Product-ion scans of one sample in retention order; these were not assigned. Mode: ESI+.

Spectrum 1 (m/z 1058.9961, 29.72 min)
477.5526(0.052) 519.6682(0.047) 537.5114(0.041) 663.2177(0.064) 681.5182(0.044) 719.5987(0.044) 790.8499(0.049) 803.0996(0.081) 812.5882(0.068) 816.8053(0.041)
820.9415(0.043) 823.8476(0.048) 885.8093(0.042) 1015.0049(0.056) 1022.7435(0.043) 1023.6927(0.041) 1027.2107(0.046) 1031.2096(0.067) 1041.0439(1.000) 1042.0889(0.862)

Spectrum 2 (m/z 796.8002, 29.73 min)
276.2304(0.051) 290.2337(0.258) 304.2602(0.148) 514.5504(0.051) 528.5810(0.125) 540.5240(0.121) 542.5471(1.000) 554.5718(0.046) 556.5924(0.156) 665.8635(0.064)
751.7363(0.082) 778.6918(0.082) 779.5800(0.050) 796.8076(0.738)

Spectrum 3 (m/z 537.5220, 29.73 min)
123.1350(0.126) 127.0995(0.101) 137.0982(0.068) 141.1217(0.144) 151.1132(0.081) 155.0495(0.080) 179.1906(0.071) 211.2416(0.128) 225.2011(0.087) 235.2085(0.062)
239.2195(0.090) 249.2752(0.104) 267.2960(0.248) 281.0848(0.199) 297.2526(0.071) 309.2646(0.074) 311.2281(1.000) 469.4305(0.202) 504.1263(0.134) 519.4503(0.509)
520.2498(0.268) 528.2947(0.087)

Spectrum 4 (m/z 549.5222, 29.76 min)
123.1286(0.084) 135.0809(0.065) 137.0876(0.071) 155.1458(0.078) 239.1903(0.132) 249.2492(0.066) 261.2189(0.083) 265.2532(0.152) 267.2674(0.073) 275.2690(0.070)
279.2162(0.386) 285.1062(0.098) 293.2546(0.138) 321.3267(0.099) 323.3847(0.173) 341.2811(0.097) 413.2427(0.163) 425.2849(0.091) 481.2746(1.000) 513.5738(0.079)
531.4901(0.450) 532.4707(0.070)

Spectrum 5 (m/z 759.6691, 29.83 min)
665.6275(0.282) 683.6213(0.408) 701.6524(1.000)

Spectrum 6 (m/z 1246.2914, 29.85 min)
615.6241(0.058) 651.6124(0.096) 668.9800(0.145) 669.6780(1.000) 1227.6934(0.072) 1228.3340(0.848)

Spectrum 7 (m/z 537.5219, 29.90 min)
123.1464(0.216) 127.1037(0.194) 137.0438(0.168) 141.1674(0.144) 151.1393(0.105) 155.1777(0.172) 169.2208(0.102) 179.2225(0.089) 183.1902(0.091) 211.1995(0.262)
249.2752(0.166) 267.1999(0.414) 271.2385(0.119) 281.2394(0.118) 295.2831(0.095) 297.3167(0.114) 311.2554(1.000) 469.3790(0.179) 519.5022(0.617) 520.3769(0.403)
524.1259(0.123) 537.5247(0.989)

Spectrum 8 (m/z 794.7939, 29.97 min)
479.6838(0.057) 507.5301(0.083) 514.5321(0.055) 521.5621(0.091) 523.5007(0.077) 535.6860(0.245) 538.5432(0.066) 540.5366(0.090) 542.5813(0.075) 692.5293(0.053)
710.1993(0.057) 735.4883(0.197) 736.5122(0.076) 738.8326(0.063) 752.6517(0.052) 759.4660(0.088) 766.7854(0.102) 767.8079(0.057) 768.9090(0.202) 770.0284(0.083)
776.7105(1.000) 777.7143(0.323)

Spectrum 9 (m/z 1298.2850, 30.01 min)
555.7064(0.078) 613.7400(0.063) 614.7548(0.109) 631.7509(0.059) 632.6395(0.073) 649.7237(0.102) 650.7446(0.098) 667.8729(0.063) 687.8065(0.065) 705.6379(0.095)
706.8065(0.131) 723.7831(0.080) 724.8039(0.161) 741.2186(0.071) 741.8887(0.172) 742.7529(0.180) 1207.3369(0.130) 1224.6605(0.057) 1225.3508(0.232) 1263.2720(0.181)
1281.2244(1.000) 1282.1608(0.065)

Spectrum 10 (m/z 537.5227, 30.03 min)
123.1237(0.370) 127.1704(0.396) 137.1258(0.353) 141.0678(0.300) 165.0376(0.174) 193.2067(0.218) 211.1558(0.511) 225.2617(0.217) 249.2187(0.496) 253.2080(0.224)
267.1868(1.000) 281.2090(0.196) 283.2860(0.194) 297.3178(0.436) 311.2806(0.971) 327.2580(0.171) 469.4099(0.348) 504.2935(0.230) 509.4862(0.176) 519.4203(0.907)
520.3265(0.725) 521.1346(0.163)

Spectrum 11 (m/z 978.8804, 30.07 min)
282.2494(0.115) 679.5898(1.000) 693.7008(0.098) 961.1660(0.065) 961.9385(0.115)

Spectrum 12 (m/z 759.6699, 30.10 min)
665.6210(0.298) 683.6349(0.419) 701.6136(1.000)

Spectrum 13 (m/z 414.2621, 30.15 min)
215.9888(0.122) 395.3793(0.353) 396.2831(0.755) 397.2641(0.481) 414.2680(1.000)

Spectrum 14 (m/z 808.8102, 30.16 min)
141.1819(0.809) 146.0055(0.747) 164.7991(0.795) 184.0737(1.000) 184.9005(0.716) 194.8120(0.839) 245.7907(0.729) 333.3126(0.794) 389.8076(0.815) 398.8781(0.858)
524.8578(0.791) 606.0883(0.951) 671.7717(0.791) 796.1654(0.815)

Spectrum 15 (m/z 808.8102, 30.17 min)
217.2153(0.011) 405.3654(0.024) 423.3934(0.036) 507.4517(0.016) 523.5007(0.012) 535.5764(0.026) 537.5127(0.014) 549.5915(0.013) 554.5157(0.013) 556.5544(0.023)
721.2175(0.013) 740.3879(0.013) 748.4030(0.020) 749.3329(0.015) 763.1683(0.011) 773.7777(0.044) 781.0701(0.028) 790.6983(0.165) 791.6796(0.084) 792.9850(0.013)
799.7228(0.011) 808.8159(1.000)

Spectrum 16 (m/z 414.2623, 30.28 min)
109.1294(0.035) 216.0890(0.124) 395.3864(0.290) 396.2552(0.708) 397.2222(0.459) 414.2585(1.000)

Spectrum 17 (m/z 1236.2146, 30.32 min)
553.6157(0.149) 555.6594(0.053) 571.6071(0.064) 609.6871(0.098) 627.6219(0.283) 629.6313(0.071) 645.7001(0.122) 663.6323(1.000) 665.6093(0.258) 1200.2657(0.068)
1218.2173(0.843)

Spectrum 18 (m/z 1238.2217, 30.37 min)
553.6432(0.064) 554.5453(0.049) 555.6064(0.071) 627.7543(0.089) 628.6285(0.091) 629.6627(0.137) 630.7557(0.050) 646.6158(0.054) 663.6442(0.270) 664.6205(0.548)
665.6371(0.449) 666.6681(0.139) 667.6174(0.102) 1202.1371(0.110) 1220.1641(1.000)

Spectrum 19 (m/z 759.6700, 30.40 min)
665.6879(0.291) 683.6457(0.422) 701.6505(1.000)

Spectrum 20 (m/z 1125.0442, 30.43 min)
868.8262(0.079) 1065.3855(0.050) 1079.2971(0.062) 1088.9589(0.087) 1090.1859(0.083) 1097.2196(0.047) 1107.0863(1.000) 1107.8781(0.112)

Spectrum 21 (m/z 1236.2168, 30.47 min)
553.6085(0.125) 555.6124(0.048) 571.5699(0.042) 609.6042(0.083) 611.7082(0.049) 627.6252(0.283) 629.6674(0.094) 645.7338(0.106) 663.6432(1.000) 665.6589(0.225)
1200.1841(0.099) 1217.7949(0.240) 1218.4524(0.797) 1236.2047(0.495)

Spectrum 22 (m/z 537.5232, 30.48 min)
123.1257(0.196) 127.0229(0.186) 137.1564(0.161) 141.0846(0.310) 151.1573(0.130) 155.1028(0.380) 169.1377(0.130) 193.0979(0.119) 211.1387(0.452) 249.2873(0.551)
267.1921(1.000) 271.1951(0.291) 311.3317(0.720) 467.3730(0.140) 469.3148(0.433) 477.4433(0.163) 504.2563(0.130) 509.4236(0.126) 518.2505(0.121) 519.3809(0.984)
520.3199(0.582) 528.0597(0.119)

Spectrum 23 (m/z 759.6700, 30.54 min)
665.6157(0.296) 683.6346(0.410) 701.6390(1.000)

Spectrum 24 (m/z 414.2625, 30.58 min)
216.0664(0.116) 241.2350(0.035) 255.2486(0.042) 256.2407(0.032) 395.4035(0.346) 396.3246(0.723) 397.2878(0.415) 414.2592(1.000)

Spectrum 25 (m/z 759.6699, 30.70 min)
665.6178(0.295) 683.6313(0.407) 701.6308(1.000)

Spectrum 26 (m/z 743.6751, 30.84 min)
667.6174(0.701) 674.3945(0.086) 685.6357(1.000) 724.8236(0.042) 725.6982(0.127) 726.5698(0.047)

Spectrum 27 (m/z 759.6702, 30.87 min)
665.6407(0.301) 683.6490(0.447) 701.6521(1.000)

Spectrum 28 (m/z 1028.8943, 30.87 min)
500.5048(0.055) 542.4891(0.073) 974.9531(0.087) 992.9693(0.297) 1010.9527(1.000)

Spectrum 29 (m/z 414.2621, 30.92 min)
200.1527(0.031) 216.0688(0.112) 395.3407(0.279) 396.2628(0.717) 397.2453(0.403) 414.2659(1.000)

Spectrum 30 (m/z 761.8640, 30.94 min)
760.5214(0.006) 760.6342(0.007) 760.8615(1.000) 761.1365(0.007) 761.1793(0.006) 761.2599(0.006) 761.3196(0.006) 761.3812(0.005) 761.4485(0.006) 761.5130(0.006)
761.5684(0.005) 761.6526(0.010) 761.8642(0.635) 762.1486(0.005)

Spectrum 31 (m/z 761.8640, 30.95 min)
667.8165(0.354) 685.7587(0.489) 703.7907(1.000)

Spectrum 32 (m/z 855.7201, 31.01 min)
97.1007(0.036) 111.1165(0.032) 165.0905(0.069) 191.0697(0.113) 309.1113(0.053) 311.1266(0.133) 323.1269(0.248) 325.1424(0.452) 337.1427(0.072) 365.1738(0.068)
561.4290(0.061) 576.4157(0.119) 577.4238(0.114) 589.4232(0.805) 827.7243(0.064) 855.7184(1.000)

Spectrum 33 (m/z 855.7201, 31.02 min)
311.0703(0.048) 323.0709(0.049) 325.1129(0.226) 577.4976(0.147) 589.4488(1.000) 827.8170(0.145) 837.7465(0.182) 838.7339(0.075)

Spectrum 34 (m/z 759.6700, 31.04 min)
665.6122(0.336) 683.6609(0.417) 701.6274(1.000)

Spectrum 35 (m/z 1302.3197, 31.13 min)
597.7360(0.054) 613.7396(0.056) 615.6853(0.122) 633.7530(0.043) 651.6630(0.155) 669.7944(0.121) 689.8237(0.049) 707.7142(0.158) 725.7220(0.209) 743.7424(0.261)
855.7975(0.045) 856.9013(0.053) 857.7904(0.045) 1210.3694(0.052) 1228.4097(0.291) 1246.3066(0.047) 1266.3948(0.077) 1284.2786(1.000) 1285.1833(0.053)

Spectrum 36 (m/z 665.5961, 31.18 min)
105.0693(0.053) 355.2984(0.080) 381.3831(0.110) 383.3982(0.107) 384.3251(1.000) 401.3514(0.280) 553.3333(0.062) 609.3959(0.056) 647.6432(0.452) 665.5928(0.130)

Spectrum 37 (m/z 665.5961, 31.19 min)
384.3635(0.542) 401.3870(0.872) 553.3926(0.057) 608.5026(0.094) 609.4495(0.416) 646.9595(0.108) 647.7200(1.000) 648.5909(0.060)

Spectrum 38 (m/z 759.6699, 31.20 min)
95.0844(0.053) 102.1271(0.067) 384.3251(1.000) 401.3519(0.769) 665.5987(0.279) 701.6425(0.047)

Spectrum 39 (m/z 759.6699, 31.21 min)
665.6665(0.297) 683.6668(0.403) 701.6450(1.000) 702.4855(0.041)

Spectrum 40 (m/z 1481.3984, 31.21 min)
96.0730(0.652) 145.9954(0.755) 167.9174(0.742) 247.9475(0.679) 494.0261(0.856) 611.7626(0.791) 802.9943(0.849) 919.8463(0.761) 1087.5046(0.818) 1100.7937(0.892)
1126.1754(0.845) 1268.8031(0.828) 1367.1226(1.000) 1478.7322(0.964)

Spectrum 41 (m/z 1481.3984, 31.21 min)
639.6000(0.017) 648.6106(0.018) 745.7169(0.017) 859.6793(0.029) 1053.0554(0.019) 1086.3202(0.022) 1155.8197(0.020) 1171.9641(0.033) 1182.0127(0.028) 1187.2042(0.021)
1226.1826(0.017) 1226.9192(0.018) 1233.4241(0.041) 1365.5129(0.027) 1375.4189(0.018) 1410.7526(0.025) 1437.4276(0.023) 1443.0948(0.028) 1452.3964(0.018) 1463.1903(0.143)
1464.2166(0.133) 1481.3883(1.000)

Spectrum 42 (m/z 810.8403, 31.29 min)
809.8384(0.011) 810.2637(0.005) 810.3354(0.005) 810.4068(0.006) 810.4736(0.007) 810.5408(0.007) 810.8406(1.000) 811.0734(0.005) 811.1358(0.006) 811.2032(0.006)
811.2762(0.006)

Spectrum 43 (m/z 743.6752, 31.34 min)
667.6434(0.675) 674.3370(0.082) 685.6126(1.000) 725.6547(0.101) 726.5322(0.043)

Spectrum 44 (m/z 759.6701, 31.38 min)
665.6305(0.276) 683.6307(0.429) 701.6357(1.000)

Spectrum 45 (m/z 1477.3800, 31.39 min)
465.2577(0.806) 1475.6571(1.000)

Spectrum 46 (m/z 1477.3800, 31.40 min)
1459.4873(0.023) 1477.3698(1.000)

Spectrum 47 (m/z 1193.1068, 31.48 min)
98.0212(0.611) 109.1011(1.000) 121.1002(0.614) 131.1500(0.591) 149.1308(0.562) 281.0005(0.529) 456.7408(0.614) 479.0638(0.494) 492.7910(0.586) 612.6826(0.571)
621.1671(0.509) 707.4118(0.610) 724.2593(0.668) 781.3619(0.581)

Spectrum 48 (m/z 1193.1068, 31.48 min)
924.7874(0.088) 1124.7831(0.089) 1133.1447(0.074) 1135.0500(0.059) 1147.2174(0.056) 1149.8610(0.060) 1156.9734(0.067) 1158.3260(0.068) 1161.2141(0.049) 1165.3441(0.062)
1174.4835(0.123) 1175.2548(1.000) 1184.3318(0.132)

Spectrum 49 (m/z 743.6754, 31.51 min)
667.6088(0.709) 674.2945(0.103) 685.6207(1.000) 725.5854(0.122)

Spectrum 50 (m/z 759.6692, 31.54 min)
102.1276(0.041) 184.0720(0.041) 355.2982(0.043) 384.3247(1.000) 401.3512(0.734) 665.5955(0.245)

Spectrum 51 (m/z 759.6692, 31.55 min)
665.6274(0.304) 683.6298(0.413) 701.6145(1.000)

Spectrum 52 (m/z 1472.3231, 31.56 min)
111.1270(0.883) 131.1459(0.749) 131.1574(0.855) 232.8619(0.839) 274.8792(0.943) 708.5432(0.907) 720.2584(0.842) 873.4048(0.899) 1107.3937(0.837) 1367.3096(1.000)

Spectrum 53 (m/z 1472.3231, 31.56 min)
521.4532(0.088) 806.6967(0.101) 905.7032(0.091) 1031.2169(0.078) 1076.7211(0.102) 1186.6069(0.159) 1193.2938(0.076) 1216.0472(0.129) 1311.8668(0.153) 1335.9087(0.088)
1406.1324(0.083) 1412.6672(0.217) 1415.4757(0.080) 1430.1986(0.086) 1437.4407(0.090) 1438.9342(0.091) 1444.6104(0.089) 1446.4915(0.086) 1454.8577(1.000) 1455.6759(0.565)
1456.5322(0.384) 1464.2668(0.124)

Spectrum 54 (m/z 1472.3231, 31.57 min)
845.7589(0.026) 953.7134(0.020) 1013.9556(0.024) 1030.9176(0.020) 1043.9067(0.022) 1185.1521(0.022) 1201.4535(0.027) 1204.0315(0.024) 1273.0724(0.021) 1333.0317(0.023)
1357.3866(0.029) 1403.7600(0.033) 1411.8778(0.032) 1414.4460(0.022) 1426.3533(0.031) 1428.3574(0.046) 1441.5251(0.023) 1453.4888(0.102) 1454.1750(0.317) 1455.1387(0.180)
1463.1785(0.035) 1472.3048(1.000)

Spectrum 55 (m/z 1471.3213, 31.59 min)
549.5887(0.214) 591.6646(0.207) 611.0808(0.186) 746.9388(0.358) 925.7207(0.267) 927.8479(0.204) 934.0729(0.375) 969.9149(0.218) 1169.5331(0.255) 1201.0927(0.301)
1201.8340(0.255) 1216.2714(0.196) 1308.6083(0.282) 1310.4664(0.284) 1341.2927(0.279) 1409.7180(0.492) 1430.9878(0.360) 1436.1007(0.284) 1438.9384(0.194) 1439.8600(0.598)
1452.7191(1.000) 1453.6720(0.857)

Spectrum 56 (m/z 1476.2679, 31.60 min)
1475.1729(0.005) 1475.4880(0.007) 1475.8118(0.005) 1476.2742(1.000)

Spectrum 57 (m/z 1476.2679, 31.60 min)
1476.5883(1.000)

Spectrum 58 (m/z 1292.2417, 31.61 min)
551.5468(0.106) 553.5757(0.215) 555.5679(0.077) 569.5896(0.082) 609.5507(0.193) 611.6130(0.127) 627.6876(0.199) 629.5981(0.149) 645.6053(0.224) 663.6874(0.084)
665.6105(0.067) 683.6410(0.122) 685.7338(0.067) 701.5995(0.329) 719.6331(0.294) 737.6391(0.481) 1200.1398(0.195) 1218.1571(0.357) 1236.3279(0.068) 1238.3024(0.068)
1256.2655(0.220) 1274.1526(1.000)

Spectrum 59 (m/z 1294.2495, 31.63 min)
553.6494(0.091) 554.7063(0.107) 609.7186(0.083) 611.7620(0.079) 628.8161(0.086) 629.7640(0.080) 646.6839(0.142) 647.6929(0.100) 702.7378(0.137) 703.8254(0.126)
719.7709(0.088) 720.7540(0.136) 721.7621(0.113) 737.6830(0.130) 738.7338(0.211) 739.7550(0.195) 1202.3829(0.202) 1220.2440(0.321) 1238.3380(0.082) 1258.3223(0.256)
1276.2637(1.000) 1294.2379(0.215)

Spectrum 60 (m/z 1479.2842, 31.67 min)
1477.0034(0.013) 1477.1775(0.015) 1477.3463(0.017) 1477.5186(0.018) 1477.6847(0.015) 1479.2844(1.000)

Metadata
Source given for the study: soil microbial community
MS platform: LTQ Orbitrap Velos Pro
Study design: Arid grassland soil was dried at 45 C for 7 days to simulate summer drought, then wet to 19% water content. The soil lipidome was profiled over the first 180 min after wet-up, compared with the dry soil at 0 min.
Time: 90 min after wet-up
Treatment: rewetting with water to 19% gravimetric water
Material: arid grassland soil
Method: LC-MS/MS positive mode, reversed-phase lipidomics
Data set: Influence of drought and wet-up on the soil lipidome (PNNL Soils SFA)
